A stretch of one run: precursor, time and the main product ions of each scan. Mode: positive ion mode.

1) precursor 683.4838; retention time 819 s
683.4791 [8] 681.7811 [2] 681.5677 [2] 680.5135 [1]
680.2717 [2] 618.5060 [3] 617.5004 [14] 617.3376 [2]
616.5018 [42] 615.4929 [100] 615.3213 [1] 589.5558 [2]
478.2695 [2] 417.7617 [2] 359.2614 [3] 303.2073 [2]
229.0070 [2] 101.0715 [2]

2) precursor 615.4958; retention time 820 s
615.4998 [100] 613.7545 [3] 613.5474 [3] 613.5017 [3]
613.3206 [4] 610.1509 [2] 602.5242 [4] 601.5012 [2]
548.9901 [2] 359.2503 [2] 352.0600 [2] 307.8908 [2]
282.2742 [3] 236.9055 [2] 210.0879 [3] 187.9846 [2]
137.1333 [5] 113.1329 [3]

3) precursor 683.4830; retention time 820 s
680.4678 [2] 658.9878 [2] 640.9648 [3] 617.4985 [9]
616.5019 [42] 616.4362 [2] 615.4955 [100] 569.9117 [3]
551.7936 [2] 496.8764 [2] 460.7651 [2] 417.8632 [2]
395.2694 [2] 313.2774 [3] 180.1457 [2] 175.1274 [3]
90.9764 [4] 81.0310 [2]

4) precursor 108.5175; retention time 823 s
97.0103 [100]

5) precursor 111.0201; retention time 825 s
109.0195 [73] 106.0144 [36] 100.0167 [84] 98.0078 [31]
97.0095 [100] 93.0472 [22] 88.0226 [34] 88.0050 [85]

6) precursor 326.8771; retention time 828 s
312.1241 [11] 294.0639 [12] 286.1004 [13] 284.7753 [12]
279.9013 [49] 261.8941 [33] 260.9443 [11] 258.8784 [12]
251.9140 [11] 245.8859 [25] 233.8991 [11] 228.8925 [17]
210.8941 [15] 210.8739 [13] 187.0650 [11] 158.9626 [42]
151.0133 [12] 90.9766 [100]

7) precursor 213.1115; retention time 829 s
213.1142 [100] 195.1304 [13] 172.0915 [10] 145.0364 [8]
141.1020 [9] 130.0865 [9]

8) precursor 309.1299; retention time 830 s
309.1282 [100] 307.2016 [5] 307.1575 [6] 286.9344 [9]
279.2158 [9] 275.0813 [9] 274.0933 [6] 268.1360 [6]
267.1517 [9] 265.9840 [10] 241.0918 [10] 232.0842 [10]
218.0134 [7] 196.1021 [11] 187.1001 [10] 172.0299 [12]
102.0535 [9] 90.9754 [15]

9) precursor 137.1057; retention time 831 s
137.1088 [100] 96.0531 [9] 95.0594 [9]

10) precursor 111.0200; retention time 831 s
106.0139 [68] 97.0099 [100] 96.9058 [30] 93.0466 [24]
88.0050 [69]

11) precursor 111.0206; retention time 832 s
109.0210 [94] 107.0129 [20] 100.0186 [28] 97.0084 [100]
88.0030 [42]

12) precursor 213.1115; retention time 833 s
213.1111 [100] 174.1043 [3] 173.0904 [5] 157.0599 [5]
141.9792 [5] 130.0886 [8] 101.9334 [4] 83.0861 [6]

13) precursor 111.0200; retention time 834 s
100.0144 [100] 97.0084 [50]

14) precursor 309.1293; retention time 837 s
309.1292 [100] 307.3046 [7] 307.1768 [10] 307.1502 [10]
280.9250 [8] 269.1697 [6] 268.0521 [8] 241.9034 [11]
238.9137 [8] 191.0649 [8] 187.9542 [11] 180.0691 [8]
168.0747 [10] 162.9953 [7] 151.0420 [7] 132.0936 [13]
126.0586 [9]

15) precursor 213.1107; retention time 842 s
213.1126 [100] 195.1192 [7] 190.9899 [5] 172.0766 [5]
171.9474 [4] 131.0309 [5] 130.0608 [4] 97.1069 [8]
95.0680 [5]

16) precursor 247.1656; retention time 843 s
247.1642 [21] 230.8853 [4] 229.1426 [10] 228.9678 [4]
212.8838 [7] 206.1340 [6] 206.1026 [4] 205.8705 [5]
205.1313 [7] 197.9871 [4] 190.0964 [4] 189.0920 [4]
188.9942 [6] 165.1107 [5] 160.1000 [4] 148.0861 [5]
137.9837 [9] 124.0862 [100]

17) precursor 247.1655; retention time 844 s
247.1643 [25] 240.8720 [7] 229.1067 [15] 224.0056 [10]
204.9841 [16] 190.9764 [15] 189.0058 [10] 188.1102 [12]
178.0899 [14] 165.1113 [14] 152.1062 [5] 125.0890 [10]
124.0876 [100] 118.9662 [9]

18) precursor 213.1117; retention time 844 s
213.1123 [100] 183.0882 [9] 174.1091 [8] 131.9963 [14]
130.0846 [10]

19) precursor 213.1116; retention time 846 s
213.1117 [100] 196.0592 [4] 195.1200 [4] 173.0809 [4]
170.1867 [7] 130.0872 [19] 129.0524 [4]

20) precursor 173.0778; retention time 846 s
173.0769 [100] 130.0643 [6]

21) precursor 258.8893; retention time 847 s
257.1652 [15] 257.1224 [10] 218.9986 [11] 218.0577 [12]
212.1035 [15] 206.0350 [8] 199.0589 [14] 193.8570 [8]
189.0146 [10] 136.0856 [10] 90.9770 [100] 87.9768 [5]
84.9551 [9]

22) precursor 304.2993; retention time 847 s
304.3030 [100] 291.1484 [4] 285.1605 [5] 281.9057 [4]
279.8115 [5] 220.1015 [4] 212.2377 [12] 190.0247 [13]
190.0074 [5] 177.1033 [5] 170.0212 [4] 168.0376 [9]
158.9651 [7] 147.0125 [4] 131.0303 [5] 107.0716 [5]
92.0597 [7] 91.0528 [10]

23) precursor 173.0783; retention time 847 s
173.0786 [100] 143.9581 [5] 130.0518 [7] 128.0475 [6]
113.0936 [5] 90.9778 [4]

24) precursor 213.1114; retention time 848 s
213.1104 [100] 200.8115 [10] 198.1080 [7] 198.0891 [9]
197.1059 [6] 185.1148 [7] 171.1034 [5] 170.0785 [10]
148.0623 [8] 147.0914 [7] 130.0849 [14] 124.9260 [7]

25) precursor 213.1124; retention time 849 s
213.1131 [100] 195.1163 [3] 173.0923 [7] 172.0968 [5]
154.0627 [5] 146.0833 [8] 130.0869 [21] 123.0874 [5]
84.0732 [6]

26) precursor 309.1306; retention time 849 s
309.1305 [100] 307.0780 [8] 288.1042 [9] 274.0887 [5]
262.8773 [8] 251.0034 [7] 243.9416 [10] 242.9285 [7]
240.0510 [11] 226.9550 [9] 224.1444 [7] 170.0288 [8]
162.9966 [7] 158.9638 [11] 137.1188 [8] 115.9660 [8]
102.0730 [9] 90.9687 [7]

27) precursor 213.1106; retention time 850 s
213.1109 [100] 173.1104 [6] 132.0660 [8] 130.0834 [18]
112.0773 [5]

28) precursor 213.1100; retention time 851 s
213.1118 [100] 197.1103 [4] 195.1186 [6] 194.8747 [7]
174.0986 [3] 173.0951 [4] 172.0194 [6]

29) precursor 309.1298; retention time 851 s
309.1311 [100] 307.1932 [15] 307.0000 [8] 304.9071 [5]
292.1025 [5] 270.1329 [7] 268.9940 [9] 242.8554 [7]
218.8965 [4] 193.9841 [7] 172.9138 [8] 166.1017 [6]
123.0409 [8] 106.9527 [22] 90.9771 [7]

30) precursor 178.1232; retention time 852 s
178.1244 [100] 150.0913 [4] 139.0945 [5] 123.0798 [7]
119.0477 [11] 101.0054 [8]

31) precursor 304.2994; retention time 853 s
304.3015 [100] 251.9283 [8] 245.1065 [6] 244.9347 [5]
241.9608 [4] 239.8731 [4] 231.0793 [5] 222.2242 [5]
212.2352 [20] 191.0226 [4] 176.1238 [7] 173.0450 [4]
168.0369 [5] 151.0114 [6] 133.0973 [4] 91.0573 [15]
91.0322 [5] 82.9457 [4]

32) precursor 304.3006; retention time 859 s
302.1797 [52] 280.9077 [50] 279.9016 [40] 243.8865 [58]
238.9156 [48] 238.0073 [26] 216.1363 [26] 213.2387 [31]
212.2397 [94] 190.0214 [31] 171.0306 [37] 170.0211 [42]
135.0897 [29] 135.0710 [65] 91.0541 [100] 90.9750 [32]

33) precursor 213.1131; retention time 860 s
213.1107 [100] 183.9627 [3] 172.1051 [6] 154.0623 [7]
146.0860 [9] 130.0867 [9] 86.0596 [3]

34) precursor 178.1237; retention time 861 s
178.1213 [100] 151.1388 [7] 137.1055 [21] 119.0515 [19]
91.0566 [13]

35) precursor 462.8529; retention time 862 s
461.2618 [21] 429.4523 [11] 418.0435 [18] 389.3058 [11]
352.9542 [12] 326.9383 [13] 326.8757 [26] 325.9705 [14]
266.2041 [18] 229.9190 [11] 226.9480 [86] 194.9950 [10]
190.8943 [10] 173.0155 [12] 158.9632 [100] 146.0232 [12]
106.9642 [10] 90.9754 [52]

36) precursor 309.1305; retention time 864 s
307.1932 [80] 306.8970 [67] 292.1030 [87] 291.0940 [57]
288.1079 [53] 286.8585 [63] 282.1696 [50] 268.9955 [87]
245.0623 [100] 229.0182 [63] 228.0226 [70] 197.0422 [70]
167.0822 [70] 140.0810 [87] 106.0209 [80]

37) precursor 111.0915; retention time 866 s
111.0889 [100] 100.9415 [7] 100.0074 [13] 82.9373 [5]

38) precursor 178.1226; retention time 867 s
178.1241 [100] 162.0972 [5] 161.0981 [6] 158.9841 [7]
139.0724 [9] 137.1007 [5] 136.9828 [6] 136.1111 [6]
122.0822 [3] 119.0506 [7] 118.0517 [5] 108.9033 [5]

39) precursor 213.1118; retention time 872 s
213.1134 [100] 198.0854 [5] 195.1167 [4] 173.0900 [5]
130.0884 [8]

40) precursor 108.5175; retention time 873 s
100.5107 [100]

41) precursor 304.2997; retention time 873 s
304.3011 [100] 262.9871 [6] 262.2309 [3] 247.1165 [5]
239.0708 [6] 236.0320 [8] 234.9366 [6] 212.2292 [15]
190.0182 [10] 184.8773 [3] 168.0384 [4] 101.0717 [9]
92.0546 [6] 91.0550 [7]

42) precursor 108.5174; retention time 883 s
107.0154 [22] 106.0145 [12] 100.0126 [13] 99.8664 [13]
98.9504 [11] 98.0132 [100] 97.9481 [9] 96.9863 [13]
96.0063 [13] 87.0111 [23] 86.0090 [14]

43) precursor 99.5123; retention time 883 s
98.0058 [10] 97.0095 [100] 96.0090 [3] 92.9468 [6]
90.9462 [2] 88.0302 [3] 88.0042 [39] 87.9562 [2]
87.0047 [7] 83.9941 [3] 79.9962 [5] 78.9979 [6]
74.9386 [2]

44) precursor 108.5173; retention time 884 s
107.0135 [20] 98.9513 [38] 98.0139 [100] 97.0092 [34]
94.0112 [19] 88.0204 [20] 78.0126 [19]

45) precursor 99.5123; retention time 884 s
98.0064 [7] 97.0641 [2] 97.0096 [100] 96.0075 [6]
92.9414 [3] 88.0028 [36] 87.0058 [7] 78.9993 [10]
74.9377 [6]

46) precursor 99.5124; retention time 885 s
98.0071 [7] 97.0816 [3] 97.0092 [100] 96.0097 [6]
88.0038 [30] 87.0046 [14] 78.9858 [3] 77.9977 [3]
74.9384 [4]

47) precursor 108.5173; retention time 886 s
107.0138 [30] 106.0124 [13] 98.9470 [6] 98.0142 [100]
96.8762 [18] 96.0086 [8] 89.9490 [12] 89.9272 [11]
87.0047 [11] 86.0053 [11] 80.9364 [8] 78.0128 [28]

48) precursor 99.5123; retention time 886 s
98.0074 [14] 97.1149 [2] 97.0094 [100] 96.0127 [2]
95.0120 [2] 92.9476 [2] 89.0011 [5] 88.0044 [48]
87.0060 [3] 78.9997 [6] 76.9307 [1] 74.9363 [2]

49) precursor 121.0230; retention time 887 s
119.0143 [23] 118.9649 [56] 118.0241 [96] 115.9636 [20]
114.9810 [77] 114.9474 [19] 112.9658 [21] 112.0750 [25]
111.0363 [26] 109.0142 [100] 108.0137 [28] 107.0152 [46]
106.0160 [21] 101.9847 [25] 100.0072 [23] 97.0111 [65]
96.9405 [27] 88.0242 [23]

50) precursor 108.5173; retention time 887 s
106.0149 [11] 100.0139 [6] 98.9424 [4] 98.0133 [100]
97.0099 [16] 96.0102 [49] 95.0127 [5] 92.9810 [4]
89.0068 [14] 87.0037 [43] 86.0062 [6] 79.9371 [4]
79.0157 [6] 78.0124 [7] 77.9995 [7] 77.9476 [4]

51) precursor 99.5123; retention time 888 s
98.0065 [18] 97.0097 [100] 96.0095 [9] 92.9471 [3]
90.9502 [1] 89.0022 [3] 88.0044 [32] 87.0043 [10]
83.9971 [2] 79.0001 [2] 77.9988 [1]

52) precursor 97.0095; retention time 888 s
97.0095 [23] 95.0112 [10] 94.0121 [32] 91.0008 [12]
88.0061 [26] 87.0049 [100] 86.0058 [19] 85.9925 [11]
85.0062 [11] 78.0126 [15] 77.9985 [12]

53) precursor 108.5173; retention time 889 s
107.0149 [6] 105.0143 [11] 105.0008 [4] 104.0165 [4]
100.0092 [10] 99.9486 [6] 99.0119 [6] 98.0144 [62]
97.0092 [12] 96.0099 [59] 95.0117 [6] 88.0042 [6]
87.0964 [4] 87.0038 [100] 86.0061 [27] 85.0081 [5]
78.0129 [12] 77.9995 [8]

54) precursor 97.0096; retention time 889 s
97.0060 [16] 95.0097 [32] 94.0108 [16] 90.9488 [15]
88.9568 [5] 88.0063 [18] 87.9885 [6] 87.0041 [100]
86.0068 [25] 85.0051 [9] 76.9984 [11]

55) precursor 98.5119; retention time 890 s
97.0095 [43] 96.0093 [100] 95.0126 [8] 92.9498 [1]
90.9486 [6] 90.0270 [1] 88.0052 [11] 87.0040 [91]
86.0054 [9] 79.0189 [2] 77.9997 [5] 77.0006 [2]

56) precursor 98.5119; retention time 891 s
97.0098 [6] 96.0091 [89] 95.0108 [5] 90.9481 [5]
90.0110 [1] 88.0229 [2] 88.0029 [5] 87.0044 [100]
86.0069 [6] 82.9961 [2] 77.9995 [7] 77.0016 [1]
74.9401 [1]

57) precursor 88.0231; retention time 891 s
86.0968 [4] 86.0627 [3] 86.0063 [100] 85.0026 [3]
83.9291 [2] 78.0001 [15] 77.0020 [3]

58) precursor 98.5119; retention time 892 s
97.0098 [6] 96.0093 [82] 95.0119 [4] 90.9482 [4]
88.0236 [1] 88.0044 [3] 87.0043 [100] 86.0054 [7]
77.9988 [7]

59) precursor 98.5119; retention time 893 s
97.0087 [2] 96.0089 [82] 95.0102 [4] 90.9473 [5]
90.0081 [2] 88.0051 [2] 87.0041 [100] 86.0064 [6]
82.9967 [2] 77.9979 [5] 74.9375 [1]

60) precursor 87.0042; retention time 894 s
87.1473 [2] 87.0040 [100] 86.9665 [5] 86.0054 [25]

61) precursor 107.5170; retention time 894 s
105.9950 [35] 104.0184 [27] 101.0144 [28] 97.9535 [27]
97.0084 [24] 95.9966 [21] 95.0097 [100] 92.0155 [25]
88.9545 [49] 88.9196 [16] 86.0069 [99] 79.0213 [58]

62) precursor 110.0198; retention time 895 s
110.0188 [3] 108.0179 [5] 107.0173 [1] 105.0139 [7]
99.9475 [5] 99.0128 [33] 98.0136 [6] 97.0095 [1]
96.0091 [60] 95.0121 [4] 90.9481 [2] 90.0115 [1]
87.0042 [100] 86.0061 [7] 77.9992 [8]

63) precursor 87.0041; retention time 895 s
87.0041 [100] 76.9944 [4]

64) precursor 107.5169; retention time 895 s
105.9979 [46] 105.0000 [49] 99.0127 [15] 97.9868 [30]
96.9556 [11] 96.0098 [12] 95.0117 [56] 89.9624 [10]
87.0032 [19] 86.1071 [11] 86.0059 [100] 79.0219 [76]
77.0006 [16]

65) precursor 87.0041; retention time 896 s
87.0046 [100] 78.0034 [14]

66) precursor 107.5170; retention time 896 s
105.0001 [68] 103.8543 [24] 98.9484 [18] 97.9845 [51]
97.9515 [48] 96.0096 [21] 95.0115 [74] 88.9530 [65]
86.0065 [100] 83.9296 [17] 79.0226 [69]

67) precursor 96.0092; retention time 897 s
96.0111 [62] 90.9460 [40] 87.0053 [100] 86.0039 [91]
83.9929 [20] 77.0023 [28]

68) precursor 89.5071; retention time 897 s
87.0042 [100] 86.0066 [6] 77.9995 [5]

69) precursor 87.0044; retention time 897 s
87.0045 [100] 84.9597 [8] 82.9963 [2] 77.9994 [6]
77.0008 [1] 74.9411 [2]

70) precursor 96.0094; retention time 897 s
96.0097 [71] 90.9470 [9] 88.9529 [3] 87.0046 [100]
86.0070 [34] 83.0310 [1] 79.9454 [1] 77.9978 [7]
77.0014 [6]

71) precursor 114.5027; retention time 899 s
112.9641 [3] 112.9392 [2] 111.0133 [2] 108.9572 [15]
107.0140 [2] 105.9343 [3] 102.9534 [2] 100.9434 [28]
100.0037 [2] 99.0054 [5] 97.9881 [3] 97.9681 [4]
92.9503 [2] 90.9475 [100] 90.0040 [2] 89.9608 [3]
83.0098 [2] 74.9367 [4]

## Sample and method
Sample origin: Mus musculus
MS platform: Bruker impact HD (Q-TOF)
Preparation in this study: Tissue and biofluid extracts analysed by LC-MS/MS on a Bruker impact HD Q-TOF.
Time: embryonic day 17.5
Dataset: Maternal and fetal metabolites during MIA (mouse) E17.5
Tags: Microbiome, pregnancy, fetomaternal
